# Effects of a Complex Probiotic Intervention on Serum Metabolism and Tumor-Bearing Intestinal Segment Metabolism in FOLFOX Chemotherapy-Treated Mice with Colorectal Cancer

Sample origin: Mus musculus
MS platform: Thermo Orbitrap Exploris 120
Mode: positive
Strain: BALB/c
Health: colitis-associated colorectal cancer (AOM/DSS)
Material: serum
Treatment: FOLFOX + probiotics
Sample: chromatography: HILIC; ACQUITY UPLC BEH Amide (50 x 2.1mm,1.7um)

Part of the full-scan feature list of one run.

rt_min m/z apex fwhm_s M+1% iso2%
3.31 76.833 5.6e5 3 - -
3.31 87.332 5.1e5 3 - -
3.32 1130.534 3.1e6 3 - -
3.32 72.222 1.9e6 4 - -
3.32 81.333 1.5e6 4 - -
3.32 584.983 1.4e6 4 - -
3.32 376.967 1.4e6 8 - -
3.32 93.781 1.3e6 3 - -
3.32 961.967 1.3e6 5 - -
3.32 707.988 1.2e6 3 - -
3.32 747.001 9.9e5 4 - -
3.32 121.004 9.6e5 3 - -
3.32 666.986 9.4e5 3 - -
3.32 1022.998 8.3e5 3 - -
3.33 87.220 3.3e6 5 - -
3.33 1072.491 3.1e6 4 - -
3.33 1171.535 2.7e6 3 172 -
3.33 1154.494 2.5e6 4 - -
3.33 96.332 2.3e6 5 - -
3.33 111.892 2.2e6 3 - -
3.33 75.558 2.0e6 4 - -
3.33 76.777 1.8e6 4 - -
3.33 84.669 1.5e6 4 - -
3.33 500.992 1.5e6 5 - -
3.33 105.443 1.3e6 5 - -
3.33 85.889 1.1e6 4 - -
3.33 90.445 1.1e6 3 - -
3.33 597.512 1.1e6 3 - -
3.33 625.985 8.4e5 4 - -
3.33 95.000 8.1e5 3 - -
3.33 1167.991 7.0e5 3 - -
3.33 78.220 6.5e5 4 - -
3.33 72.277 6.0e5 3 - -
3.33 96.443 4.4e5 3 - -
3.34 1166.473 1.7e6 5 - -
3.34 1002.969 1.2e6 5 - -
3.34 582.995 9.0e5 5 - -
3.34 827.481 7.4e5 3 - -
3.34 1113.325 5.3e5 4 - -
3.35 516.987 3.2e6 7 22 -
3.35 1002.468 3.0e6 5 - -
3.35 826.982 2.9e6 5 - -
3.35 1124.969 2.8e6 5 39 -
3.35 1084.472 1.9e6 5 - -
3.35 1096.453 1.4e6 5 - -
3.35 1032.968 8.1e5 5 - -
3.35 73.553 8.0e5 4 - -
3.35 869.958 4.9e5 5 - -
3.36 592.453 3.0e6 4 36 -
3.36 633.454 3.0e6 4 40 -
3.36 742.967 3.0e6 7 - -
3.36 1095.950 2.7e6 3 - -
3.36 686.437 2.7e6 3 - -
3.36 1025.927 2.6e6 3 - -
3.36 809.441 2.3e6 5 - -
3.36 768.439 2.3e6 3 - -
3.36 973.447 2.3e6 3 76 -
3.36 850.442 2.3e6 3 - -
3.36 1107.931 2.0e6 3 - -
3.36 891.444 1.9e6 3 141 -
3.36 1177.953 1.8e6 5 - -
3.36 932.445 1.8e6 3 - -
3.36 1014.449 1.5e6 3 65 -
3.36 824.971 1.4e6 7 - -
3.36 1055.450 1.4e6 3 80 -
3.36 906.973 1.1e6 7 - -
3.36 106.996 1.1e6 8 - -
3.36 89.883 9.0e5 6 - -
3.36 474.000 8.3e5 7 - -
3.36 469.447 6.3e5 3 - -
3.36 426.987 4.1e5 7 - -
3.38 943.924 3.3e6 3 - -
3.38 902.923 3.3e6 3 - -
3.38 984.925 3.2e6 3 - -
3.38 728.914 3.2e6 5 17 -
3.38 704.951 3.2e6 5 - -
3.38 996.907 3.1e6 3 - -
3.38 144.985 3.0e6 9 - -
3.38 791.899 2.9e6 3 27 -
3.38 810.916 2.9e6 4 - -
3.38 1078.910 2.7e6 3 - -
3.38 727.438 2.6e6 3 130 -
3.38 540.948 2.5e6 5 - -
3.38 551.451 2.5e6 4 - -
3.38 873.901 2.5e6 3 27 -
3.38 510.450 2.3e6 5 40 -
3.38 955.905 2.1e6 3 - -
3.38 684.925 2.0e6 5 - -
3.38 645.435 2.0e6 3 - -
3.38 104.987 1.9e6 7 - -
3.38 1160.913 1.9e6 3 - -
3.38 821.421 1.8e6 3 - -
3.38 974.923 1.7e6 3 - -
3.38 739.419 1.7e6 3 - -
3.38 844.881 1.7e6 3 - -
3.38 1026.428 1.5e6 3 - -
3.38 903.423 1.3e6 3 - -
3.38 604.433 1.3e6 3 - -
3.38 563.431 1.3e6 3 - -
3.38 698.417 1.3e6 3 - -
3.38 766.929 1.3e6 3 - -
3.38 657.415 1.2e6 3 - -
3.38 952.941 1.2e6 3 - -
3.38 522.430 1.1e6 7 - -
3.38 892.917 1.1e6 4 - -
3.38 104.997 1.1e6 9 - -
3.38 71.660 1.0e6 7 - -
3.38 870.939 9.7e5 7 - -
3.38 80.771 9.6e5 5 - -
3.38 1102.871 9.1e5 3 - -
3.38 104.999 6.5e5 9 - -
3.39 544.034 3.1e6 3 - -
3.39 574.911 3.1e6 3 - -
3.39 492.907 3.0e6 3 - -
3.39 533.909 2.9e6 3 - -
3.39 709.895 2.9e6 3 - -
3.39 321.986 2.8e6 3 - -
3.39 627.892 2.7e6 3 - -
3.39 646.911 2.7e6 4 - -
3.39 380.027 2.2e6 2 - -
3.39 403.988 2.1e6 3 - -
3.39 458.945 1.6e6 5 - -
3.39 803.880 1.6e6 3 - -
3.39 774.858 1.6e6 3 - -
3.39 762.878 1.6e6 3 - -
3.39 545.889 1.6e6 3 - -
3.39 856.861 1.6e6 3 - -
3.39 216.022 1.6e6 3 - -
3.39 598.872 1.4e6 3 - -
3.39 256.014 1.3e6 3 - -
3.39 812.896 1.3e6 3 - -
3.39 692.855 1.3e6 4 - -
3.39 721.876 1.3e6 3 - -
3.39 730.893 1.2e6 4 - -
3.39 639.873 1.2e6 3 - -
3.39 463.886 1.2e6 3 - -
3.39 938.864 1.2e6 3 - -
3.39 451.906 1.1e6 4 - -
3.39 564.909 1.1e6 5 - -
3.39 624.929 1.0e6 4 - -
3.39 626.884 1.0e6 5 - -
3.39 516.869 1.0e6 3 - -
3.39 706.931 1.0e6 3 - -
3.39 788.935 9.9e5 3 - -
3.39 648.890 9.3e5 4 - -
3.39 976.903 8.9e5 3 - -
3.39 575.413 8.8e5 3 - -
3.39 834.877 8.3e5 4 - -
3.39 557.871 8.3e5 3 - -
3.39 733.856 7.9e5 3 - -
3.39 542.927 6.0e5 3 - -
3.39 916.882 6.0e5 3 - -
3.40 504.053 3.1e6 2 - -
3.40 610.018 2.2e6 2 - -
3.40 610.852 1.5e6 5 - -
3.40 376.942 9.9e5 5 - -
3.40 345.947 4.8e5 5 - -
3.41 446.011 3.4e6 3 - -
3.41 321.997 3.3e6 2 - -
3.41 528.014 2.7e6 3 - -
3.41 282.005 2.6e6 2 - -
3.41 404.002 2.5e6 2 - -
3.41 298.036 2.4e6 3 - -
3.41 387.969 2.4e6 3 - -
3.41 551.975 2.3e6 3 - -
3.41 469.972 1.9e6 2 - -
3.41 210.956 1.4e6 7 - -
3.41 575.937 7.7e5 2 - -
3.41 475.867 7.1e5 3 - -
3.41 487.848 6.5e5 3 - -
3.41 708.883 4.9e5 4 - -
3.41 460.924 4.9e5 3 - -
3.41 732.879 3.5e5 3 - -
3.42 90.055 2.1e6 4 - -
3.42 133.074 1.1e6 3 - -
3.42 493.933 1.0e6 3 - -
3.42 954.686 6.9e5 4 - -
3.42 427.963 6.9e5 2 - -
3.42 652.847 5.9e5 5 - -
3.42 588.871 5.6e5 3 - -
3.42 482.906 5.0e5 5 - -
3.42 884.787 4.5e5 5 - -
3.42 932.704 4.4e5 3 - -
3.42 623.825 4.4e5 3 - -
3.42 566.888 4.2e5 3 - -
3.42 499.829 3.9e5 2 - -
3.42 672.853 3.2e5 3 - -
3.42 754.855 3.0e5 3 - -
3.42 546.885 2.5e5 4 - -
3.43 462.878 1.8e6 5 - -
3.43 528.849 1.5e6 5 - -
3.43 544.881 1.3e6 5 - -
3.43 400.903 1.1e6 5 - -
3.43 541.819 8.1e5 3 - -
3.43 634.815 6.4e5 4 - -
3.43 506.868 5.1e5 4 - -
3.43 265.111 4.3e5 7 - -
3.43 484.885 4.3e5 3 - -
3.43 718.798 4.1e5 3 - -
3.43 605.793 4.1e5 3 - -
